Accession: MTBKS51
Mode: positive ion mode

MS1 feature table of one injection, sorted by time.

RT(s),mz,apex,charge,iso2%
943,641.554,4.4e1,-,-
943,352.289,4.0e1,-,-
943,561.495,1.2e2,-,-
943,484.471,1.1e2,-,-
943,581.553,9.3e1,-,-
943,481.441,7.6e1,-,-
943,585.478,7.2e1,-,-
943,670.585,7.0e1,-,-
943,541.423,5.5e1,-,-
943,655.551,5.1e1,-,-
944,620.580,1.3e2,-,-
944,507.443,1.2e2,-,-
944,502.411,8.6e1,-,-
944,380.314,7.2e1,-,-
944,517.434,7.1e1,-,-
944,540.412,6.5e1,-,-
944,457.333,4.9e1,-,-
944,512.398,1.1e2,-,-
944,567.546,9.3e1,-,-
944,660.611,9.2e1,-,-
944,630.572,9.0e1,-,-
944,617.556,7.6e1,-,-
944,652.626,6.9e1,-,-
944,635.603,6.9e1,-,-
944,448.365,5.9e1,-,-
944,631.566,5.8e1,-,-
944,273.161,5.4e1,-,-
944,682.603,5.4e1,-,-
944,645.584,5.3e1,-,-
944,500.398,5.0e1,-,-
944,696.590,4.0e1,-,-
945,567.539,1.2e2,-,-
945,624.601,1.0e2,-,-
945,499.492,6.1e1,-,-
945,434.350,5.7e1,-,-
945,394.335,5.7e1,-,-
945,629.463,5.2e1,-,-
945,611.514,4.2e1,-,-
945,531.415,1.3e2,-,-
945,495.445,1.1e2,-,-
945,529.415,1.1e2,-,-
945,589.530,9.5e1,-,-
945,441.347,9.4e1,-,-
945,487.363,8.8e1,-,-
945,619.561,7.9e1,-,-
945,746.534,7.6e1,-,-
945,668.587,5.9e1,-,-
945,617.442,4.6e1,-,-
945,687.621,4.3e1,-,-
946,568.556,1.3e2,-,-
946,932.594,1.2e2,1,-
946,479.416,9.4e1,-,-
946,559.475,9.0e1,-,-
946,684.581,7.9e1,-,-
946,451.382,7.6e1,-,-
946,540.426,7.3e1,-,-
946,651.626,5.8e1,-,-
946,407.324,5.5e1,-,-
946,677.649,4.2e1,-,-
946,367.300,4.1e1,-,-
946,498.383,1.1e2,-,-
946,491.408,9.4e1,-,-
946,449.364,8.1e1,-,-
946,476.400,7.7e1,-,-
946,663.621,5.8e1,-,-
946,494.793,4.7e1,-,-
946,102.084,4.5e1,-,-
946,365.285,4.1e1,-,-
947,397.202,1.5e2,-,-
947,616.551,1.3e2,-,-
947,547.476,1.2e2,-,-
947,571.451,1.0e2,-,-
947,469.430,7.3e1,-,-
947,647.603,7.0e1,-,-
947,456.439,6.7e1,-,-
947,409.347,5.9e1,-,-
947,704.509,5.3e1,-,-
947,747.543,5.1e1,-,-
947,511.369,4.5e1,-,-
947,322.290,4.4e1,-,-
947,535.474,1.4e2,-,-
947,558.479,1.3e2,-,-
947,581.559,9.7e1,-,-
947,624.612,9.6e1,-,-
947,596.591,9.6e1,-,-
947,543.435,8.6e1,-,-
947,678.657,6.7e1,-,-
947,690.646,6.6e1,-,-
947,408.348,5.9e1,-,-
947,663.438,4.3e1,-,-
947,659.607,4.3e1,-,-
948,539.515,1.5e2,-,-
948,634.602,1.2e2,-,-
948,533.463,1.2e2,-,-
948,423.342,1.1e2,-,-
948,465.394,1.0e2,-,-
948,516.431,9.7e1,-,-
948,527.516,7.5e1,-,-
948,515.408,7.5e1,-,-
948,460.367,6.3e1,-,-
948,627.526,6.1e1,-,-
948,313.231,5.9e1,-,-
948,500.495,5.8e1,-,-
948,937.547,5.3e1,-,-
948,716.519,5.2e1,-,-
948,730.542,4.8e1,-,-
948,471.338,4.3e1,-,-
948,678.221,4.2e1,-,-
948,402.283,4.1e1,-,-
948,563.510,1.4e2,-,-
948,542.421,1.3e2,-,-
948,509.467,1.1e2,-,-
948,692.605,1.0e2,-,-
948,628.536,1.0e2,-,-
948,607.562,1.0e2,-,-
948,477.399,8.3e1,-,-
948,459.338,8.3e1,-,-
948,396.212,7.6e1,-,-
948,474.375,6.2e1,-,-
948,528.532,6.1e1,-,-
948,149.024,5.8e1,-,-
948,644.470,5.8e1,-,-
948,407.919,4.3e1,-,-
949,492.438,1.4e2,-,-
949,533.458,1.2e2,-,-
949,478.419,1.2e2,-,-
949,610.593,1.1e2,-,-
949,493.431,1.1e2,-,-
949,527.405,8.7e1,-,-
949,483.452,8.6e1,-,-
949,481.434,8.1e1,-,-
949,686.631,5.1e1,-,-
949,351.265,3.9e1,-,-
949,521.469,1.3e2,-,-
949,530.440,1.2e2,-,-
949,396.321,1.2e2,-,-
949,587.511,9.2e1,-,-
949,517.424,8.4e1,-,-
949,501.393,7.9e1,-,-
949,637.613,6.8e1,-,-
949,485.472,4.6e1,-,-
949,619.406,4.6e1,-,-
950,523.480,1.4e2,-,-
950,557.450,9.9e1,-,-
950,435.352,8.7e1,-,-
950,553.391,6.8e1,-,-
950,697.572,4.8e1,-,-
950,700.645,4.3e1,-,-
950,584.482,1.1e2,-,-
950,482.384,1.0e2,-,-
950,644.579,9.9e1,-,-
950,545.455,9.3e1,-,-
950,453.394,8.1e1,-,-
950,623.593,7.8e1,-,-
950,411.350,7.3e1,-,-
950,703.513,7.1e1,-,-
950,146.979,6.0e1,-,-
950,282.274,5.7e1,-,-
950,394.335,5.0e1,-,-
950,568.427,4.4e1,-,-
951,497.460,1.0e2,-,-
951,603.545,1.0e2,-,-
951,605.551,1.0e2,-,-
951,451.373,8.8e1,-,-
951,363.274,7.9e1,-,-
951,660.476,5.2e1,-,-
951,349.275,5.1e1,-,-
951,625.504,4.9e1,-,-
951,431.318,3.9e1,-,-
951,452.395,1.4e2,-,-
951,577.526,1.4e2,-,-
951,406.918,1.4e2,-,-
951,391.281,8.1e1,-,-
951,433.338,7.8e1,-,-
951,633.573,7.7e1,-,-
951,426.391,5.2e1,-,-
951,630.457,5.1e1,-,-
951,393.304,4.6e1,-,-
952,558.474,1.3e2,-,-
952,559.469,1.1e2,-,-
952,650.619,1.1e2,-,-
952,544.462,1.1e2,-,-
952,481.427,1.0e2,-,-
952,422.350,8.2e1,-,-
952,616.444,7.9e1,-,-
952,443.327,7.5e1,-,-
952,635.590,7.4e1,-,-
952,467.417,7.3e1,-,-
952,682.578,5.6e1,-,-
952,591.532,1.3e2,-,-
952,575.505,1.3e2,-,-
952,507.446,1.1e2,-,-
952,511.479,1.1e2,-,-
952,495.447,1.1e2,-,-
952,491.414,9.8e1,-,-
952,746.538,9.8e1,-,-
952,603.539,9.4e1,-,-
952,479.412,8.9e1,-,-
952,585.490,8.7e1,-,-
952,461.367,8.6e1,-,-
